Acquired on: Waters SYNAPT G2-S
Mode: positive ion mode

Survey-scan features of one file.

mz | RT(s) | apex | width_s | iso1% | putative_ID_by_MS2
803.200 | 364 | 8.9e3 | 34 | - |
690.356 | 369 | 1.8e4 | 30 | - |
818.411 | 369 | 1.0e4 | 25 | - |
788.405 | 369 | 6.8e3 | 39 | - |
830.433 | 369 | 6.5e3 | 53 | - |
839.434 | 373 | 2.6e4 | 16 | - |
831.042 | 373 | 1.6e4 | 21 | - |
813.420 | 373 | 9.4e3 | 47 | - |
269.135 | 382 | 9.7e5 | 18 | - |
843.543 | 382 | 1.6e4 | 13 | - |
839.939 | 382 | 7.1e3 | 30 | - |
843.240 | 382 | 6.6e3 | 21 | - |
828.430 | 385 | 2.8e4 | 16 | 21 |
831.437 | 385 | 2.6e4 | 34 | - |
748.416 | 385 | 1.3e4 | 13 | - |
834.243 | 385 | 1.0e4 | 26 | - |
828.932 | 385 | 9.5e3 | 39 | 64 |
846.149 | 385 | 7.9e3 | 21 | - |
823.612 | 385 | 6.5e3 | 18 | - |
744.387 | 390 | 9.0e3 | 30 | - |
811.700 | 390 | 6.3e3 | 21 | - |
785.418 | 394 | 3.0e4 | 34 | - |
785.484 | 415 | 2.0e4 | 17 | - |
829.511 | 415 | 1.2e4 | 26 | - |
492.286 | 420 | 1.5e4 | 30 | - |
580.337 | 420 | 9.2e3 | 33 | - |
257.175 | 424 | 5.8e4 | 12 | - | C14H25O4+
229.143 | 424 | 1.1e4 | 22 | - |
171.102 | 424 | 1.1e4 | 21 | - |
261.110 | 429 | 1.7e4 | 14 | - |
799.500 | 429 | 1.6e4 | 14 | 41 |
355.262 | 429 | 7.0e3 | 17 | - |
594.356 | 438 | 3.8e4 | 16 | - |
638.381 | 438 | 2.1e4 | 21 | 45 |
551.333 | 438 | 1.3e4 | 16 | - |
507.307 | 438 | 1.3e4 | 26 | - |
682.407 | 438 | 1.0e4 | 16 | - |
491.281 | 441 | 1.5e4 | 35 | - |
447.255 | 441 | 1.4e4 | 30 | - |
535.307 | 441 | 1.3e4 | 16 | - |
